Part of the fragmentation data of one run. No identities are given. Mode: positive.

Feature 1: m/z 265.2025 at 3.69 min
[265.202, 1.000]
[244.179, 0.605]
[235.175, 0.295]
[215.176, 0.080]
[143.084, 0.079]
[256.197, 0.079]
[165.133, 0.077]
[198.161, 0.063]

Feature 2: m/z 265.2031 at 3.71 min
[265.203, 1.000]
[244.179, 0.425]
[235.175, 0.138]
[198.157, 0.137]
[207.161, 0.084]
[256.197, 0.059]
[206.170, 0.043]
[140.106, 0.028]
[173.133, 0.027]
[107.087, 0.025]
[126.091, 0.024]
[145.100, 0.022]
[155.121, 0.022]
[197.134, 0.020]
[147.120, 0.020]
[112.112, 0.019]
[214.169, 0.018]
[254.187, 0.016]

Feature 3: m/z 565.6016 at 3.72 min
[565.601, 1.000]
[129.102, 0.191]
[240.134, 0.094]
[226.118, 0.087]
[262.136, 0.076]
[213.087, 0.060]
[409.208, 0.059]
[215.137, 0.051]
[147.114, 0.046]
[185.092, 0.045]
[415.161, 0.040]
[120.082, 0.040]
[244.130, 0.037]
[209.092, 0.035]
[344.123, 0.033]
[537.296, 0.032]
[225.124, 0.029]
[102.055, 0.028]

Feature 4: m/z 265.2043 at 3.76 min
[265.204, 1.000]
[244.179, 0.398]
[198.156, 0.161]
[235.174, 0.111]
[207.161, 0.077]
[206.171, 0.058]
[256.197, 0.032]
[214.169, 0.028]
[245.182, 0.024]
[215.177, 0.024]
[205.162, 0.021]
[126.091, 0.021]
[145.099, 0.018]
[112.112, 0.017]
[161.131, 0.015]
[105.071, 0.015]
[110.096, 0.013]
[176.142, 0.013]

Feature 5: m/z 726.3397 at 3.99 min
[726.339, 1.000]
[129.103, 0.530]
[244.125, 0.227]
[240.135, 0.171]
[294.181, 0.131]
[226.119, 0.129]
[415.158, 0.118]
[258.144, 0.114]
[102.055, 0.105]
[277.152, 0.104]
[657.303, 0.101]
[344.127, 0.096]
[213.085, 0.093]
[241.142, 0.077]
[120.081, 0.077]
[259.141, 0.074]
[585.249, 0.073]
[545.213, 0.067]

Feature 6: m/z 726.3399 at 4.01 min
[726.339, 1.000]
[129.103, 0.471]
[240.133, 0.185]
[244.129, 0.178]
[544.203, 0.159]
[226.118, 0.120]
[213.088, 0.094]
[294.182, 0.094]
[355.168, 0.073]
[423.225, 0.069]
[585.249, 0.065]
[258.144, 0.062]
[344.128, 0.059]
[545.208, 0.054]
[470.219, 0.048]
[222.131, 0.048]
[215.140, 0.046]
[424.217, 0.043]

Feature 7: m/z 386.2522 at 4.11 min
[386.251, 1.000]
[158.118, 0.173]
[116.106, 0.067]

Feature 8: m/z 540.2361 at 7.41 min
[483.248, 1.000]
[184.073, 0.749]
[337.272, 0.556]
[146.983, 0.553]
[104.108, 0.357]
[484.254, 0.211]
[497.207, 0.157]
[485.266, 0.106]
[343.197, 0.094]

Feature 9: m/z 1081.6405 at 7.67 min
[518.320, 1.000]
[1081.642, 0.354]
[519.324, 0.266]
[1013.654, 0.264]
[459.246, 0.190]
[520.324, 0.169]
[1014.664, 0.162]
[104.108, 0.086]
[460.258, 0.081]
[1015.652, 0.059]

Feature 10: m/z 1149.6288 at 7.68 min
[518.320, 1.000]
[459.246, 0.380]
[519.325, 0.312]
[1149.623, 0.291]
[104.107, 0.109]
[520.322, 0.066]
[1013.656, 0.061]
[460.252, 0.059]
[496.352, 0.056]
[1015.689, 0.056]
[518.261, 0.051]
[1014.676, 0.046]

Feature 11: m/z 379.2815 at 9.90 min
[379.281, 1.000]
[378.332, 0.115]
[378.205, 0.038]

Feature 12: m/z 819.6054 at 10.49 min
[184.074, 1.000]
[146.984, 0.192]
[819.601, 0.173]
[815.696, 0.156]
[635.543, 0.120]
[816.647, 0.115]
[185.075, 0.106]
[816.692, 0.091]
[759.532, 0.086]
[125.001, 0.081]
[817.564, 0.076]

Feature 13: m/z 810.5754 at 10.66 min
[184.073, 1.000]
[472.911, 0.076]
[626.581, 0.057]
[625.533, 0.054]
[207.993, 0.048]
[185.080, 0.047]

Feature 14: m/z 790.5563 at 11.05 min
[184.073, 1.000]
[605.547, 0.229]
[606.555, 0.126]
[787.663, 0.120]
[185.076, 0.118]
[787.604, 0.110]
[788.610, 0.110]
[790.559, 0.100]
[341.309, 0.075]
[186.072, 0.070]
[124.997, 0.069]
[146.979, 0.055]
[226.944, 0.053]
[786.576, 0.051]

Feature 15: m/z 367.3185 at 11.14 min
[367.317, 1.000]
[367.260, 0.106]

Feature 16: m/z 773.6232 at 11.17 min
[184.074, 1.000]
[773.622, 0.184]
[185.077, 0.084]
[769.591, 0.077]
[124.999, 0.050]
[770.595, 0.046]
[771.597, 0.025]
[146.981, 0.025]
[186.074, 0.024]
[756.547, 0.015]
[711.510, 0.012]
[329.240, 0.012]
[147.984, 0.011]
[98.980, 0.011]
[104.106, 0.010]

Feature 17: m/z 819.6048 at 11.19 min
[184.073, 1.000]
[819.603, 0.160]
[185.078, 0.108]
[759.522, 0.092]
[637.476, 0.074]
[514.465, 0.073]
[635.523, 0.072]
[186.077, 0.068]
[816.688, 0.063]
[146.983, 0.060]
[639.503, 0.057]
[817.695, 0.053]

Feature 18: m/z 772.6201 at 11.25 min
[184.074, 1.000]
[772.622, 0.387]
[768.591, 0.106]
[770.589, 0.089]
[769.590, 0.075]
[185.075, 0.074]
[125.002, 0.065]
[146.983, 0.054]
[104.109, 0.029]
[564.545, 0.028]
[186.076, 0.019]
[563.538, 0.018]
[339.297, 0.016]
[565.521, 0.012]
[757.556, 0.011]

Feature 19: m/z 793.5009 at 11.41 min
[184.072, 1.000]
[146.982, 0.133]
[605.547, 0.100]
[791.477, 0.097]
[185.074, 0.084]
[736.520, 0.080]
[723.546, 0.076]
[606.538, 0.074]
[541.476, 0.071]
[337.274, 0.064]
[793.489, 0.064]
[724.546, 0.062]
[455.221, 0.061]
[664.472, 0.061]
[540.469, 0.057]
[458.235, 0.052]
[385.280, 0.051]
[607.568, 0.050]

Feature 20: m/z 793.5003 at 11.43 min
[184.073, 1.000]
[605.545, 0.285]
[791.483, 0.249]
[723.549, 0.184]
[146.980, 0.181]
[606.547, 0.181]
[540.470, 0.172]
[455.213, 0.156]
[724.536, 0.125]
[337.276, 0.119]
[790.557, 0.105]
[457.237, 0.094]
[109.098, 0.089]
[311.259, 0.077]
[339.280, 0.077]
[361.282, 0.066]
[385.275, 0.065]
[611.535, 0.063]

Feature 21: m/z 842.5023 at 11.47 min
[184.074, 1.000]
[842.499, 0.698]
[505.236, 0.668]
[413.264, 0.570]
[481.232, 0.546]
[457.231, 0.537]
[451.374, 0.395]
[337.272, 0.350]
[407.253, 0.341]
[385.270, 0.335]
[195.002, 0.319]
[414.265, 0.307]
[361.273, 0.301]
[338.275, 0.299]
[386.278, 0.283]
[339.282, 0.252]
[482.232, 0.213]
[838.634, 0.209]

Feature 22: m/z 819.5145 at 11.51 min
[184.073, 1.000]
[817.501, 0.430]
[361.272, 0.284]
[337.274, 0.244]
[481.231, 0.196]
[815.695, 0.151]
[457.235, 0.123]
[185.077, 0.122]
[120.967, 0.108]
[338.275, 0.104]
[146.983, 0.096]
[816.697, 0.092]
[362.277, 0.091]
[819.505, 0.064]
[189.165, 0.062]
[363.278, 0.056]
[817.704, 0.054]
[129.058, 0.054]

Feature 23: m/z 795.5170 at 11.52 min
[184.073, 1.000]
[337.272, 0.135]
[146.981, 0.081]
[361.274, 0.081]
[149.023, 0.074]
[185.080, 0.071]
[391.284, 0.070]
[339.283, 0.064]
[362.273, 0.060]
[111.115, 0.056]
[791.481, 0.048]
[338.275, 0.042]
[792.490, 0.036]
[611.532, 0.035]
[792.593, 0.035]
[203.179, 0.034]
[279.164, 0.033]
[481.228, 0.030]

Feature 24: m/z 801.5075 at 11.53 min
[184.073, 1.000]
[413.263, 0.141]
[799.674, 0.139]
[798.635, 0.123]
[185.077, 0.089]
[797.616, 0.069]
[301.145, 0.064]
[125.000, 0.062]
[149.025, 0.060]
[391.279, 0.060]
[338.279, 0.033]
[385.273, 0.032]
[798.545, 0.032]
[361.287, 0.030]

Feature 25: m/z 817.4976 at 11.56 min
[184.073, 1.000]
[817.497, 0.443]
[457.232, 0.231]
[337.275, 0.222]
[338.276, 0.199]
[361.272, 0.158]
[185.075, 0.156]
[481.230, 0.149]
[362.274, 0.148]
[814.685, 0.127]
[815.698, 0.118]
[339.285, 0.099]
[813.680, 0.097]
[482.238, 0.073]
[195.002, 0.062]
[120.966, 0.052]
[439.220, 0.052]
[363.276, 0.046]

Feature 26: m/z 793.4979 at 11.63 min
[184.074, 1.000]
[793.496, 0.840]
[337.274, 0.773]
[338.277, 0.697]
[457.230, 0.579]
[458.231, 0.206]
[339.282, 0.196]
[146.983, 0.141]
[195.003, 0.131]
[605.545, 0.130]
[120.966, 0.129]
[606.551, 0.103]
[790.613, 0.089]
[121.101, 0.076]
[340.281, 0.075]
[791.478, 0.073]
[335.258, 0.072]
[185.077, 0.070]

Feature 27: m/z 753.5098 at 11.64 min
[184.073, 1.000]
[337.273, 0.240]
[185.075, 0.136]
[750.521, 0.119]
[146.980, 0.076]
[749.580, 0.060]
[125.000, 0.051]
[325.277, 0.048]
[751.564, 0.048]
[751.514, 0.047]
[338.271, 0.046]

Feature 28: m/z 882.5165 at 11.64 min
[283.018, 1.000]
[882.514, 0.345]
[601.506, 0.293]
[313.273, 0.179]
[184.073, 0.177]
[461.206, 0.153]
[600.505, 0.134]
[816.479, 0.117]
[599.508, 0.116]
[815.473, 0.115]
[621.488, 0.091]
[239.236, 0.079]
[265.008, 0.077]
[284.021, 0.074]
[602.512, 0.073]
[203.180, 0.062]
[415.215, 0.056]
[639.497, 0.055]

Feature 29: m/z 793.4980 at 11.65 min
[184.074, 1.000]
[793.497, 0.690]
[337.274, 0.432]
[457.232, 0.405]
[338.276, 0.345]
[146.981, 0.186]
[336.262, 0.185]
[339.284, 0.162]
[335.257, 0.140]
[340.286, 0.139]
[195.002, 0.138]
[791.482, 0.129]
[605.542, 0.129]
[439.215, 0.110]
[455.213, 0.096]
[313.271, 0.094]
[176.990, 0.081]
[458.237, 0.081]

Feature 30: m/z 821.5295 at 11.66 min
[184.073, 1.000]
[337.274, 0.184]
[361.284, 0.159]
[819.503, 0.158]
[387.289, 0.140]
[817.495, 0.140]
[818.500, 0.102]
[818.602, 0.096]
[363.287, 0.086]
[385.272, 0.079]
[95.087, 0.074]
[338.271, 0.070]
[314.273, 0.069]
[98.985, 0.069]
[819.602, 0.063]
[549.482, 0.055]
[239.238, 0.053]
[185.075, 0.050]

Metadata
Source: Homo sapiens
Mass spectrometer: maXis
Study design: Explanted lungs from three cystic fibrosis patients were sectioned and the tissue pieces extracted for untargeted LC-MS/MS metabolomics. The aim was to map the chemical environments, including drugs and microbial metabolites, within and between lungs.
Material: lung tissue
Clinical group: cystic fibrosis
Extract: ethyl acetate:methanol:water 2:2:1
Project: Cystic Fibrosis Human lung tissue
Repository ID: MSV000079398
